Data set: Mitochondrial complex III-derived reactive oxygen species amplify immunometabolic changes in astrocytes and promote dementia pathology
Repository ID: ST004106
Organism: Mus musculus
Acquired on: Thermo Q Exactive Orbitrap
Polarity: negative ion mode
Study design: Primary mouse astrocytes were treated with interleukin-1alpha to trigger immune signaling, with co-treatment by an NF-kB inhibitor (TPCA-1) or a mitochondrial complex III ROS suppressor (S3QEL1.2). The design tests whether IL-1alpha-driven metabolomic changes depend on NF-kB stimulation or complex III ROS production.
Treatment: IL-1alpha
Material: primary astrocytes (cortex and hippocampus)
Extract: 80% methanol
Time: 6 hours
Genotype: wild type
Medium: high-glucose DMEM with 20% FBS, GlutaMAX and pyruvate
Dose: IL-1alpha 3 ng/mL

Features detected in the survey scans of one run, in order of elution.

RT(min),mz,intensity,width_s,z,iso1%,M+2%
13.66,200.056,2.7e4,28,-,-,-
13.66,171.041,2.5e4,18,-,-,-
13.66,163.051,2.5e4,37,-,-,-
13.69,342.929,3.3e5,23,-,-,-
13.69,445.016,1.1e5,13,-,-,-
13.69,194.956,4.4e4,23,-,-,-
13.69,275.872,4.0e4,60,-,-,-
13.69,179.020,2.5e4,10,-,-,-
13.71,402.010,2.2e5,14,1,10,-
13.71,927.053,2.8e4,9,-,-,-
13.71,132.868,2.8e4,32,-,-,-
13.71,197.045,2.7e4,18,-,-,-
13.71,174.041,2.5e4,29,-,-,-
13.71,618.538,2.4e4,9,-,-,-
13.73,457.992,7.2e4,14,-,-,-
13.73,317.099,5.0e4,13,-,-,-
13.75,829.079,8.1e4,14,-,-,-
13.75,184.974,5.8e4,14,-,-,-
13.75,128.040,2.8e4,19,-,-,-
13.75,168.066,2.6e4,38,-,-,-
13.77,306.067,2.4e5,11,-,-,-
13.77,205.035,1.8e5,14,-,-,-
13.77,633.128,1.8e5,14,1,24,-
13.77,340.940,1.7e5,25,-,-,-
13.77,184.977,1.4e5,15,-,-,-
13.77,807.098,7.3e4,14,-,-,-
13.77,586.059,6.7e4,18,-,-,-
13.77,135.031,4.1e4,29,-,-,-
13.77,905.074,3.8e4,6,-,-,-
13.77,753.078,2.9e4,11,-,-,-
13.77,184.999,2.8e4,11,-,-,-
13.77,851.055,2.6e4,10,-,-,-
13.77,169.087,2.5e4,10,-,-,-
13.79,731.104,1.3e5,14,1,36,-
13.79,338.066,6.1e4,13,-,-,-
13.79,185.057,3.1e4,62,-,-,-
13.79,169.098,2.9e4,8,-,-,-
13.81,190.035,2.5e5,13,-,-,-
13.81,184.992,8.6e4,22,-,-,-
13.81,247.057,5.9e4,13,-,-,-
13.81,797.137,5.7e4,11,-,-,-
13.81,376.010,3.6e4,19,-,-,-
13.81,263.962,3.0e4,16,-,-,-
13.81,414.857,2.9e4,46,-,-,-
13.81,377.013,2.6e4,11,-,-,-
13.81,185.051,2.5e4,17,-,-,-
13.83,281.969,1.6e5,22,-,-,-
13.83,306.568,6.0e4,14,-,-,-
13.83,412.934,4.9e4,13,-,-,-
13.83,376.028,3.7e4,9,-,-,-
13.83,522.866,3.0e4,10,-,-,-
13.83,87.045,3.0e4,250,-,-,-
13.83,162.031,2.6e4,54,-,-,-
13.83,128.040,2.5e4,6,-,-,-
13.85,380.939,1.7e5,17,-,-,-
13.85,500.883,7.3e4,14,-,-,-
13.85,290.948,6.2e4,18,-,-,-
13.85,402.908,5.7e4,15,-,-,-
13.85,378.964,5.3e4,9,-,-,-
13.85,302.010,5.1e4,15,-,-,-
13.85,266.976,5.0e4,18,-,-,-
13.85,285.911,4.4e4,14,-,-,-
13.85,500.899,4.1e4,11,-,-,-
13.87,306.908,3.1e5,20,-,-,-
13.87,288.959,2.0e5,22,-,-,-
13.87,394.924,1.8e5,13,-,-,-
13.87,304.944,1.6e5,18,-,-,-
13.87,402.921,1.5e5,17,-,-,-
13.87,404.885,1.2e5,20,-,-,-
13.87,402.896,7.0e4,28,-,-,-
13.87,492.069,3.6e4,24,-,-,-
13.87,424.903,3.5e4,13,-,-,-
13.87,247.166,3.3e4,18,-,-,-
13.87,127.076,2.5e4,38,-,-,-
13.87,189.030,2.4e4,13,-,-,-
13.90,206.967,1.1e5,19,-,-,-
13.90,118.998,9.0e4,17,-,-,-
13.90,554.123,7.7e4,13,-,-,-
13.90,287.963,6.1e4,18,-,-,-
13.90,304.932,4.4e4,17,-,-,-
13.90,368.925,3.7e4,23,-,-,-
13.90,502.861,3.1e4,13,-,-,-
13.90,232.979,2.8e4,32,-,-,-
13.90,418.917,2.8e4,20,-,-,-
13.92,261.007,1.6e5,22,-,-,-
13.92,282.955,5.6e4,15,-,-,-
13.92,384.885,4.9e4,18,-,-,-
13.92,445.004,4.0e4,14,-,-,-
13.92,188.056,3.0e4,70,-,-,-
13.92,133.041,2.6e4,26,-,-,-
13.92,447.000,2.4e4,8,-,-,-
13.94,626.125,9.2e4,13,-,-,-
13.94,366.936,7.6e4,24,-,-,-
13.94,424.890,2.9e4,12,-,-,-
13.94,136.048,2.5e4,65,-,-,-
13.96,149.009,1.8e5,14,-,-,-
13.96,489.076,9.1e4,12,-,-,-
13.96,114.936,5.0e4,8,-,-,-
13.96,216.013,3.5e4,245,-,-,-
13.96,130.998,3.2e4,15,-,-,-
